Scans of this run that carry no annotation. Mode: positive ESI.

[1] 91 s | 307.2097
121.0140: 32, 121.0859: 23, 122.9912: 16, 125.0921: 20, 137.0075: 100, 153.0063: 25, 155.0846: 17, 171.0143: 29, 180.1041: 20, 223.1151: 30

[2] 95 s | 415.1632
201.0496: 21, 209.0489: 26, 225.1073: 18, 227.0597: 71, 228.0593: 21, 245.0691: 100, 246.0741: 17, 261.0374: 20, 261.1001: 21, 263.0776: 54

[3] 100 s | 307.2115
118.9982: 18, 121.0140: 100, 137.0086: 86, 139.0060: 25, 153.0022: 64, 154.0032: 22, 155.0192: 44, 171.0138: 100, 207.1036: 13, 223.1159: 24

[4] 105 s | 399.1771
125.0649: 12, 149.0963: 18, 163.1119: 14, 217.0859: 14, 225.0772: 14, 231.1279: 12, 255.1222: 12, 261.0985: 12, 379.3096: 12, 399.1780: 100

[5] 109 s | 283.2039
105.0710: 6, 183.0786: 8, 191.1467: 8, 197.0937: 9, 211.1131: 12, 225.1255: 13, 255.1694: 7, 281.1915: 8, 281.2257: 8, 283.2056: 100

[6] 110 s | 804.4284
129.1066: 6, 135.0802: 9, 144.1024: 5, 209.1178: 13, 313.1491: 4, 372.2304: 6, 431.1522: 4, 446.2551: 10, 447.2515: 8, 804.4316: 100

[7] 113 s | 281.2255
131.0840: 4, 144.0928: 3, 149.0245: 3, 150.0329: 3, 155.0878: 5, 159.1181: 5, 184.1212: 4, 197.1328: 3, 266.2030: 4, 281.2254: 100

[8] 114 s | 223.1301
103.0877: 8, 115.0531: 8, 118.0413: 8, 121.0282: 34, 147.0821: 12, 149.0226: 100, 206.0950: 11, 207.0486: 9, 209.0121: 8, 221.0766: 8

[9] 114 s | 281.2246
145.0992: 6, 149.0224: 14, 151.1124: 6, 165.0916: 8, 209.1343: 6, 239.1785: 7, 251.1804: 9, 266.2079: 7, 279.1548: 6, 281.2252: 100

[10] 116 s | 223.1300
93.0384: 12, 107.0471: 7, 107.0831: 7, 121.0295: 8, 133.1051: 7, 148.0867: 7, 149.0231: 100, 150.0263: 20, 151.0757: 8, 187.1499: 8

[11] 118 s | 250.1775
105.0710: 52, 136.0891: 87, 137.0937: 100, 149.0983: 90, 150.1019: 65, 159.1163: 55, 165.1274: 42, 175.1526: 50, 192.1483: 54, 216.0955: 43

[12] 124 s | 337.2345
119.0867: 30, 133.1010: 38, 151.1129: 33, 171.1387: 31, 174.9500: 35, 261.1837: 32, 285.1885: 37, 335.1809: 37, 335.2214: 100, 337.2336: 43

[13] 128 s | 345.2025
125.0942: 15, 161.1313: 15, 240.2299: 15, 240.2673: 20, 284.2942: 100, 285.2978: 20, 287.1581: 33, 343.1891: 15, 343.3027: 21, 345.2019: 62

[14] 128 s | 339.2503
107.0864: 24, 121.1020: 30, 137.1361: 18, 159.0835: 22, 176.9459: 22, 227.1739: 18, 304.1949: 20, 319.1883: 19, 337.2370: 47, 339.2493: 100

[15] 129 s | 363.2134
119.0876: 28, 149.0946: 29, 157.0906: 22, 187.1090: 20, 263.2320: 20, 287.1641: 27, 297.1550: 19, 305.1768: 18, 361.2250: 54, 363.2126: 100

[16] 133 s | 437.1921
135.1184: 12, 235.1156: 13, 237.1826: 14, 258.2784: 18, 327.1803: 16, 357.2187: 17, 421.3616: 14, 435.2171: 16, 435.2839: 12, 437.1912: 100

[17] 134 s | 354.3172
97.0459: 44, 113.0774: 100, 135.0459: 32, 141.1218: 35, 159.1136: 66, 164.0815: 41, 175.1099: 33, 201.1658: 32, 291.2311: 35, 301.2221: 32

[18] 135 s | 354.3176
97.0461: 90, 99.0633: 52, 113.0772: 73, 131.0890: 57, 147.1182: 100, 161.1311: 46, 233.1550: 72, 285.1060: 43, 313.1780: 59, 331.3033: 43

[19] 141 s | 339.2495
107.0850: 34, 145.0975: 24, 179.1036: 31, 187.1465: 28, 201.1631: 30, 257.2272: 58, 303.2318: 48, 337.1762: 100, 337.2349: 39, 339.2487: 51

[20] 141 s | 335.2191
109.1016: 35, 145.1004: 54, 147.1164: 64, 161.0956: 41, 173.1309: 42, 215.1439: 43, 299.1947: 39, 303.2287: 63, 317.2025: 40, 335.2162: 100

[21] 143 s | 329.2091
133.1018: 5, 151.1107: 6, 187.1122: 5, 240.2669: 10, 310.3100: 14, 311.2134: 5, 327.1923: 42, 327.2238: 23, 327.2681: 6, 329.2079: 100

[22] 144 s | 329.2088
119.0840: 8, 121.0291: 7, 121.1001: 7, 240.2702: 8, 243.1739: 7, 310.3094: 10, 312.3270: 10, 327.1925: 74, 327.2300: 30, 329.2079: 100

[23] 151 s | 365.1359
123.1164: 7, 197.0103: 5, 197.0584: 14, 243.0967: 8, 325.2120: 9, 326.2167: 6, 327.1967: 5, 327.2262: 11, 363.2457: 12, 365.1355: 100

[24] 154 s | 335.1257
107.0831: 44, 121.1010: 62, 131.0867: 59, 147.1170: 43, 157.1034: 39, 159.1159: 56, 161.1342: 46, 257.2257: 64, 303.2325: 48, 335.1265: 100

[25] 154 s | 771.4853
184.0728: 1, 285.2384: 2, 343.2245: 1, 391.2801: 1, 395.2395: 1, 427.2395: 1, 443.2370: 1, 451.2124: 1, 769.5462: 1, 771.4835: 100

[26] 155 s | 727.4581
184.0726: 1, 243.1217: 1, 271.1554: 1, 375.2536: 1, 383.2038: 1, 401.2682: 1, 407.2344: 1, 451.2114: 1, 641.3544: 1, 727.4595: 100

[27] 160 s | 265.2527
155.0846: 100, 181.1005: 28, 192.0914: 47, 195.0802: 30, 197.1304: 43, 207.1187: 31, 209.0954: 46, 224.1198: 79, 225.1268: 80, 237.1289: 31

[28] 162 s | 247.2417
93.0702: 52, 124.0869: 63, 131.0860: 73, 135.1188: 62, 149.0996: 56, 162.1045: 52, 171.1123: 49, 175.1131: 54, 229.1941: 68, 245.1873: 100

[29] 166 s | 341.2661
97.0084: 2, 109.1014: 4, 119.0877: 3, 123.0828: 3, 133.0972: 3, 173.1327: 3, 295.0669: 3, 339.1924: 3, 339.2226: 4, 341.2646: 100

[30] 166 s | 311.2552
95.0862: 21, 109.0995: 21, 123.1206: 13, 135.1169: 14, 137.1348: 13, 149.0268: 16, 149.1297: 16, 221.1919: 13, 296.1660: 13, 311.2533: 100

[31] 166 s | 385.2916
109.1022: 2, 214.2510: 5, 215.2551: 3, 327.2265: 2, 343.2224: 3, 367.2651: 2, 382.4399: 13, 383.2608: 2, 383.4436: 21, 385.2919: 100

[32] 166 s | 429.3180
145.0645: 5, 167.0676: 3, 201.1279: 11, 202.1266: 4, 257.1896: 4, 259.1707: 10, 301.1429: 3, 324.3257: 6, 427.3014: 8, 429.3174: 100

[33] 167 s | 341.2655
105.0382: 84, 121.1006: 57, 147.1178: 100, 163.1488: 67, 165.1631: 74, 195.1743: 63, 215.1409: 58, 257.2239: 65, 301.1756: 56, 339.1942: 91

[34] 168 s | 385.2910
135.1156: 11, 163.1472: 11, 273.2188: 10, 343.2262: 9, 382.4432: 45, 383.2359: 11, 383.2802: 15, 383.3079: 22, 383.4442: 67, 385.2919: 100

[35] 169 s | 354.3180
95.0848: 69, 97.0453: 85, 99.0625: 77, 101.0416: 59, 113.0782: 100, 131.0851: 51, 135.1209: 62, 313.2115: 58, 315.2288: 90, 331.2988: 48

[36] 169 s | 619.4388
311.2525: 5, 315.2275: 10, 321.2397: 17, 327.2270: 26, 328.2318: 9, 329.2447: 6, 477.9897: 5, 540.0066: 12, 558.0171: 3, 619.4382: 100

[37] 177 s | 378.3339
133.1009: 6, 140.1201: 5, 195.1208: 6, 245.1903: 5, 269.1180: 42, 325.1797: 100, 337.2130: 5, 361.3077: 8, 376.3155: 7, 378.3319: 88

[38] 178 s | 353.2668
97.0451: 73, 107.0858: 100, 109.1013: 69, 113.0779: 70, 121.1009: 65, 133.1032: 67, 135.1168: 91, 142.1194: 66, 149.1329: 79, 310.2204: 65

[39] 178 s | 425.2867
149.0220: 2, 149.0429: 2, 149.0971: 2, 171.0067: 2, 189.0110: 2, 301.1427: 2, 315.1178: 4, 324.3226: 2, 381.2391: 3, 425.2866: 100

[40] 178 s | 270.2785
119.0851: 48, 133.1008: 39, 135.0797: 51, 143.0852: 43, 145.1014: 65, 157.1004: 80, 158.1535: 80, 163.1113: 53, 169.1004: 45, 270.2781: 100

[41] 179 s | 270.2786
131.0845: 49, 145.1005: 75, 157.1000: 53, 158.1532: 43, 171.1160: 43, 189.1271: 37, 201.1627: 70, 215.1431: 49, 258.1963: 100, 270.2774: 77

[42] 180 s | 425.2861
133.0536: 3, 147.1163: 5, 177.1239: 4, 189.0157: 9, 315.1188: 7, 324.3275: 8, 381.2466: 5, 422.2562: 3, 423.2652: 6, 425.2859: 100

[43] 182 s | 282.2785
106.0654: 5, 133.0983: 3, 134.0964: 100, 135.0989: 11, 170.0941: 3, 183.1161: 3, 201.1273: 3, 210.1267: 17, 211.1353: 19, 212.1396: 2

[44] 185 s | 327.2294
95.0842: 11, 109.0994: 17, 137.1323: 7, 147.1169: 7, 161.1300: 8, 284.2934: 26, 287.2415: 11, 311.2910: 11, 325.2709: 18, 327.2283: 100

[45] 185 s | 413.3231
123.0816: 2, 151.0742: 2, 153.0551: 2, 177.0924: 3, 214.2499: 2, 242.2848: 2, 410.4707: 9, 411.3051: 3, 411.4743: 11, 413.3232: 100

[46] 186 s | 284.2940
107.0854: 31, 119.0849: 33, 134.0958: 53, 135.0804: 100, 145.1009: 33, 159.1158: 27, 171.1163: 27, 269.2252: 44, 282.2217: 51, 284.2947: 76

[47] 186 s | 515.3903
228.2315: 3, 256.2634: 28, 257.2656: 13, 274.2700: 8, 283.2618: 29, 284.2646: 15, 512.5021: 14, 513.3754: 5, 513.5040: 14, 515.3912: 100

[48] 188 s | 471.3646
166.0626: 2, 203.0320: 5, 207.1350: 2, 212.2369: 2, 233.1885: 3, 317.2110: 3, 360.1501: 2, 468.4702: 2, 469.3362: 9, 471.3645: 100

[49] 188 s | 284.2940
107.0855: 28, 121.1013: 27, 131.0854: 26, 134.0969: 26, 135.0802: 40, 145.1011: 29, 159.1157: 32, 269.2261: 25, 282.2222: 29, 284.2937: 100

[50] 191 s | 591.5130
137.1315: 14, 287.2369: 58, 308.2604: 13, 309.2154: 13, 339.0934: 13, 366.2604: 13, 571.5338: 16, 589.4119: 15, 589.4362: 22, 591.5118: 100

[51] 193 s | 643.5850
121.0133: 93, 133.0856: 19, 137.0081: 100, 153.0031: 70, 155.0187: 30, 171.0141: 70, 391.3040: 100, 392.3074: 34, 407.2979: 21, 643.5864: 60

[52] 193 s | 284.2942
107.0854: 30, 131.0862: 23, 135.0802: 100, 145.1013: 24, 147.1160: 23, 149.1336: 27, 159.1166: 36, 185.1318: 33, 269.2257: 38, 284.2945: 63

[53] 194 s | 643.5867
121.0137: 94, 137.0078: 96, 153.0025: 69, 155.0187: 37, 171.0151: 52, 172.0137: 18, 391.3043: 100, 392.3102: 24, 625.5739: 18, 643.5834: 53

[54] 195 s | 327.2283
91.0531: 13, 123.1156: 9, 125.0587: 8, 139.1289: 8, 145.0641: 8, 149.1279: 10, 188.1219: 8, 263.9034: 8, 284.2922: 15, 327.2281: 100

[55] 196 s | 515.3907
228.2329: 6, 256.2626: 34, 257.2662: 6, 274.2710: 5, 283.2628: 34, 284.2662: 15, 512.5018: 17, 513.4073: 5, 513.5040: 17, 515.3904: 100

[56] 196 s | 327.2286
148.1133: 7, 149.1288: 8, 165.1621: 7, 203.0105: 7, 205.1629: 7, 233.0629: 7, 233.8976: 8, 284.2964: 9, 325.2130: 14, 327.2289: 100

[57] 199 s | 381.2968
100.0747: 52, 135.1161: 69, 151.1496: 56, 153.1271: 74, 158.9995: 75, 163.1470: 100, 170.9942: 73, 185.0079: 53, 349.2973: 61, 381.2972: 70

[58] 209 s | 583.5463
97.1004: 18, 287.2525: 16, 311.2350: 19, 313.2767: 33, 331.2983: 16, 331.3256: 16, 524.4161: 19, 565.5209: 19, 566.5402: 21, 583.5469: 100

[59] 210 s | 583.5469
113.0752: 14, 133.0859: 17, 137.0617: 14, 293.2120: 15, 301.1401: 24, 313.2876: 15, 313.3337: 13, 331.2621: 14, 565.5355: 13, 583.5461: 100

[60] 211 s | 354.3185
97.0472: 62, 99.0623: 100, 101.0406: 40, 101.0595: 24, 111.0618: 45, 113.0790: 35, 141.1077: 36, 147.0802: 24, 313.2917: 49, 331.3035: 29

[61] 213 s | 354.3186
97.0477: 34, 99.0626: 100, 111.0624: 30, 113.0797: 29, 115.0573: 22, 117.0735: 22, 131.0887: 21, 295.2754: 29, 313.2912: 45, 331.3041: 25

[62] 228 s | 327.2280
135.1198: 16, 161.9983: 17, 162.0640: 16, 172.8586: 26, 174.8662: 14, 206.8865: 21, 226.8972: 20, 252.8733: 14, 255.1193: 14, 327.2253: 100

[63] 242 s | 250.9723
97.9930: 10, 113.9644: 13, 114.9649: 8, 115.9590: 100, 117.9605: 10, 133.9699: 43, 134.0164: 7, 151.9861: 8, 152.9550: 7, 166.9400: 10

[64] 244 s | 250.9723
97.9918: 5, 112.9965: 5, 113.9632: 12, 115.9597: 100, 125.0744: 6, 133.9698: 51, 141.1102: 5, 148.9565: 5, 178.9242: 6, 197.9307: 6

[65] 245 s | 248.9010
100.9736: 10, 113.9640: 11, 115.9594: 100, 116.9683: 10, 131.9785: 9, 133.9700: 35, 203.1335: 12, 209.9495: 10, 219.0865: 9, 233.0863: 9

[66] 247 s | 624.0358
393.9681: 4, 413.9786: 2, 415.9693: 2, 455.9872: 4, 475.9926: 3, 477.9896: 5, 540.0063: 13, 558.0176: 4, 622.0297: 100, 624.0358: 4

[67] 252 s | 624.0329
331.9558: 3, 393.9706: 4, 415.9718: 3, 455.9882: 4, 475.9920: 6, 477.9892: 5, 540.0044: 16, 541.0074: 4, 558.0133: 5, 622.0295: 100

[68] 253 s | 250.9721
98.9899: 7, 113.9629: 23, 115.9591: 100, 133.9693: 56, 149.9091: 7, 165.1274: 7, 166.9443: 7, 174.9027: 7, 188.9636: 7, 191.0971: 8

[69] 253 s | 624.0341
351.9597: 3, 393.9703: 5, 415.9734: 3, 455.9886: 3, 475.9931: 5, 477.9879: 4, 540.0039: 18, 558.0136: 5, 622.0287: 100, 624.0306: 3

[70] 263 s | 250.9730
97.9938: 17, 113.9664: 14, 115.9589: 100, 116.9608: 14, 133.9691: 45, 134.9706: 15, 150.1014: 10, 152.9462: 13, 164.9207: 13, 243.8734: 12

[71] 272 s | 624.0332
331.9555: 3, 393.9691: 3, 455.9867: 3, 475.9967: 3, 477.9854: 5, 540.0067: 10, 541.0035: 3, 558.0189: 4, 622.0291: 100, 624.0355: 3

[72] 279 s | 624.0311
331.9529: 3, 393.9708: 3, 413.9784: 3, 455.9827: 3, 475.9897: 3, 477.9890: 7, 540.0073: 16, 558.0131: 5, 622.0294: 100, 624.0339: 3

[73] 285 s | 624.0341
393.9706: 5, 413.9758: 3, 415.9748: 3, 455.9883: 3, 475.9904: 5, 477.9899: 6, 540.0061: 15, 558.0138: 5, 622.0297: 100, 624.0344: 3

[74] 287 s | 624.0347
393.9697: 3, 413.9798: 3, 455.9894: 5, 475.9920: 5, 477.9906: 6, 540.0048: 13, 541.0041: 4, 558.0161: 5, 622.0287: 100, 624.0319: 3

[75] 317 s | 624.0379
393.9703: 4, 413.9748: 4, 415.9714: 3, 455.9900: 4, 475.9945: 5, 477.9911: 4, 540.0056: 11, 558.0155: 6, 622.0296: 100, 624.0366: 3

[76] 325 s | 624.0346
331.9510: 3, 393.9733: 7, 413.9735: 3, 455.9861: 4, 475.9909: 3, 477.9896: 6, 540.0054: 15, 558.0165: 4, 622.0294: 100, 624.0353: 3

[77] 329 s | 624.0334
393.9689: 4, 413.9771: 3, 455.9885: 3, 475.9942: 4, 477.9908: 6, 540.0050: 15, 541.0056: 3, 558.0171: 5, 622.0299: 100, 624.0336: 4

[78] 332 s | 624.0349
331.9528: 3, 393.9691: 5, 415.9701: 2, 475.9939: 3, 477.9873: 8, 540.0052: 15, 541.0048: 2, 558.0146: 4, 622.0287: 100, 624.0286: 4

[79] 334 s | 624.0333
289.9400: 3, 413.9788: 3, 415.9724: 4, 455.9839: 3, 475.9930: 4, 477.9901: 6, 540.0057: 12, 558.0174: 3, 622.0284: 100, 624.0320: 3

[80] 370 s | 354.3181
97.0470: 67, 99.0633: 100, 101.0402: 41, 111.0609: 39, 113.0778: 59, 131.0900: 42, 141.1139: 20, 295.2838: 19, 313.2952: 37, 331.3074: 21

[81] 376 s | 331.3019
117.0737: 55, 121.0741: 58, 162.9993: 53, 166.0814: 52, 201.0242: 52, 231.2090: 52, 312.3214: 100, 313.0926: 58, 329.2231: 61, 331.3007: 53

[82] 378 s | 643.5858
121.0132: 100, 137.0082: 62, 153.0022: 48, 154.0056: 17, 155.0204: 21, 171.0130: 73, 373.2964: 22, 391.3039: 68, 392.3039: 35, 643.5869: 32

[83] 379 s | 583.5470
131.0324: 15, 140.0683: 14, 259.1382: 13, 305.2498: 17, 313.2841: 15, 331.2538: 19, 393.9628: 14, 427.3426: 14, 565.5337: 16, 583.5465: 100

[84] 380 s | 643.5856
121.0130: 84, 137.0084: 91, 138.0067: 39, 153.0027: 68, 155.0176: 32, 171.0146: 74, 373.2911: 24, 391.3052: 100, 392.3062: 23, 643.5856: 88

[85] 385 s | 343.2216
117.0745: 17, 131.0027: 14, 135.1152: 14, 167.0845: 14, 225.9920: 15, 236.1530: 13, 257.2440: 13, 301.1424: 23, 341.2112: 19, 343.2227: 100

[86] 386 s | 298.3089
102.0892: 11, 103.0634: 10, 117.9592: 10, 141.0887: 9, 153.1297: 10, 157.1027: 9, 215.1438: 10, 240.1543: 10, 246.2316: 9, 298.3111: 100

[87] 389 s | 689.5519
313.2889: 32, 314.2961: 34, 331.3012: 100, 332.2990: 38, 367.2703: 40, 377.2695: 45, 403.2327: 32, 523.4073: 42, 524.4149: 32, 524.9154: 40

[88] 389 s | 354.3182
97.0463: 59, 99.0614: 100, 101.0407: 41, 113.0783: 57, 114.0818: 20, 127.0929: 18, 131.0894: 35, 295.2797: 35, 313.2923: 46, 331.3031: 18

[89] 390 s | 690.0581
252.9845: 30, 267.0002: 30, 313.2941: 33, 331.3020: 100, 332.3024: 43, 366.7673: 49, 367.2716: 55, 421.2329: 30, 523.4075: 86, 523.9144: 34

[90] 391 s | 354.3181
97.0465: 62, 99.0626: 100, 100.0630: 35, 101.0421: 51, 111.0629: 51, 113.0778: 76, 117.0719: 42, 131.0899: 27, 295.2792: 42, 313.2901: 27

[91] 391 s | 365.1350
129.9492: 12, 149.0216: 40, 191.0366: 13, 218.1163: 13, 227.0540: 14, 327.2277: 22, 351.2873: 12, 362.2010: 12, 363.2129: 14, 365.1338: 100

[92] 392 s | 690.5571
267.0014: 36, 313.2897: 57, 331.3014: 100, 332.3023: 36, 333.2970: 34, 357.7771: 34, 365.1337: 45, 366.7706: 60, 522.5201: 39, 526.4022: 33

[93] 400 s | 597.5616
99.0609: 24, 113.0789: 9, 117.0378: 9, 327.2592: 10, 345.2802: 16, 578.5340: 10, 579.5573: 12, 595.3782: 11, 595.5515: 37, 597.5613: 100

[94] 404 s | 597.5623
99.0622: 9, 113.0772: 6, 131.0848: 5, 295.2865: 6, 313.2898: 6, 331.3023: 8, 345.2792: 12, 579.5474: 11, 595.5457: 6, 597.5615: 100

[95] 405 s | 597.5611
97.0466: 7, 113.0775: 12, 295.2816: 9, 313.2946: 7, 327.2726: 7, 345.2805: 9, 346.2786: 10, 579.5424: 16, 580.5541: 8, 597.5623: 100

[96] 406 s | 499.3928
119.0833: 3, 137.0102: 4, 155.0167: 6, 171.0143: 4, 212.2373: 5, 233.1477: 4, 455.2151: 4, 497.3135: 7, 497.3810: 8, 499.3943: 100

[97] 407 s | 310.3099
96.0943: 4, 105.0680: 5, 115.0999: 5, 116.1038: 6, 123.1160: 6, 149.0218: 6, 256.2523: 6, 303.7063: 5, 308.3100: 4, 310.3094: 100

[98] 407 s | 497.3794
121.0133: 100, 122.0889: 40, 230.2484: 48, 273.0232: 47, 285.1808: 41, 391.3051: 82, 455.2349: 42, 494.5587: 53, 495.5671: 49, 497.3800: 86

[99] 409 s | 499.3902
121.0105: 10, 145.1035: 9, 155.0203: 9, 221.1014: 10, 243.1750: 8, 271.1355: 9, 323.1967: 7, 383.2418: 9, 497.3782: 10, 499.3958: 100

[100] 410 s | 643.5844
121.0134: 71, 137.0089: 93, 138.0076: 16, 153.0027: 71, 155.0189: 22, 171.0131: 92, 373.2938: 21, 391.3048: 100, 392.3027: 23, 643.5881: 35

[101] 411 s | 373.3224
99.0620: 8, 101.0422: 9, 109.0981: 11, 113.0754: 11, 131.0883: 9, 147.0835: 8, 354.3160: 9, 355.3146: 16, 357.3204: 8, 373.3235: 100

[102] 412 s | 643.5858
121.0133: 72, 137.0087: 100, 138.0072: 12, 153.0025: 56, 155.0190: 31, 171.0130: 62, 373.2905: 15, 391.3050: 90, 392.3101: 19, 643.5842: 53

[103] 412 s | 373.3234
99.0607: 17, 109.1023: 18, 117.0709: 12, 131.0899: 10, 177.1318: 13, 329.2510: 12, 330.3242: 9, 355.3134: 14, 371.2934: 10, 373.3224: 100

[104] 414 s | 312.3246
97.0622: 10, 149.1350: 11, 159.1152: 9, 181.1551: 9, 211.1441: 12, 219.2094: 10, 256.2611: 9, 265.1982: 9, 310.3076: 17, 312.3246: 100

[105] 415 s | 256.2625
91.0530: 10, 97.0964: 11, 105.0715: 14, 131.0845: 11, 144.1400: 10, 145.0998: 10, 154.0729: 10, 182.1126: 11, 183.1198: 23, 256.2641: 100

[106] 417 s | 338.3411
91.0549: 14, 109.1014: 16, 121.0980: 19, 134.0959: 100, 222.9957: 13, 223.2046: 20, 256.2635: 59, 266.1876: 40, 267.1967: 45, 338.3390: 59

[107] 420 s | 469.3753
145.1048: 20, 177.0120: 22, 203.0318: 92, 214.2528: 18, 221.0452: 23, 287.1767: 43, 357.2021: 19, 466.5325: 100, 467.5399: 81, 469.3701: 88

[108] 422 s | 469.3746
102.0670: 18, 187.0317: 21, 190.9932: 19, 203.0289: 78, 204.0324: 24, 287.1759: 39, 466.5337: 75, 467.3539: 33, 467.5379: 73, 469.3737: 100

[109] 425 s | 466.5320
173.0083: 7, 189.0094: 5, 191.0013: 6, 203.0256: 7, 219.0347: 5, 227.0389: 5, 287.1749: 7, 298.3403: 9, 377.2128: 6, 466.5321: 100

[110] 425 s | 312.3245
95.0895: 10, 129.0647: 8, 130.9981: 8, 138.1201: 8, 179.9329: 9, 184.2028: 8, 269.1164: 9, 273.1357: 10, 275.1828: 9, 312.3246: 100

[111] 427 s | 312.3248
100.9395: 11, 142.0774: 11, 158.9956: 21, 171.9838: 13, 191.0393: 11, 200.9903: 11, 206.9775: 11, 229.2157: 11, 255.9513: 11, 312.3258: 100

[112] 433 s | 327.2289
115.9619: 14, 210.8843: 19, 212.8894: 17, 215.8874: 19, 220.8645: 20, 233.8995: 35, 235.8991: 13, 261.8955: 14, 325.2104: 13, 327.2295: 100

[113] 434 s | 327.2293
115.9629: 31, 124.0848: 23, 204.8555: 21, 215.8899: 33, 221.8695: 26, 228.8938: 29, 233.8962: 26, 235.8967: 30, 243.8887: 37, 327.2288: 100

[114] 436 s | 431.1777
109.0983: 5, 167.0745: 5, 178.9996: 14, 194.9941: 6, 198.9907: 5, 228.9969: 10, 415.1470: 6, 416.1562: 6, 429.3372: 6, 431.1770: 100

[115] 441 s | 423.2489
131.0027: 41, 170.9954: 40, 172.9886: 32, 173.0097: 41, 174.9900: 100, 176.9860: 37, 181.0522: 35, 189.0047: 48, 199.0004: 34, 359.2077: 38

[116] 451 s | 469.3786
121.0129: 84, 128.0596: 91, 137.0547: 91, 162.9050: 87, 205.1116: 87, 287.1662: 100, 297.0301: 93, 349.8545: 93, 422.3033: 87, 447.7144: 97

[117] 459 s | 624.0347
331.9497: 3, 353.9525: 2, 393.9712: 4, 413.9737: 3, 455.9852: 3, 477.9880: 6, 540.0051: 16, 541.0063: 2, 558.0173: 5, 622.0292: 100

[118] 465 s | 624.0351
393.9696: 5, 413.9778: 3, 415.9754: 4, 455.9856: 5, 475.9928: 5, 477.9886: 8, 540.0059: 16, 558.0138: 6, 622.0289: 100, 624.0287: 3

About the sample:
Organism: Homo sapiens
Instrument: maXis
Study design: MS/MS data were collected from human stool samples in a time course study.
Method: maXis instrument, MS/MS
Material: stool
Dataset: Human Stool Study from Human Stool
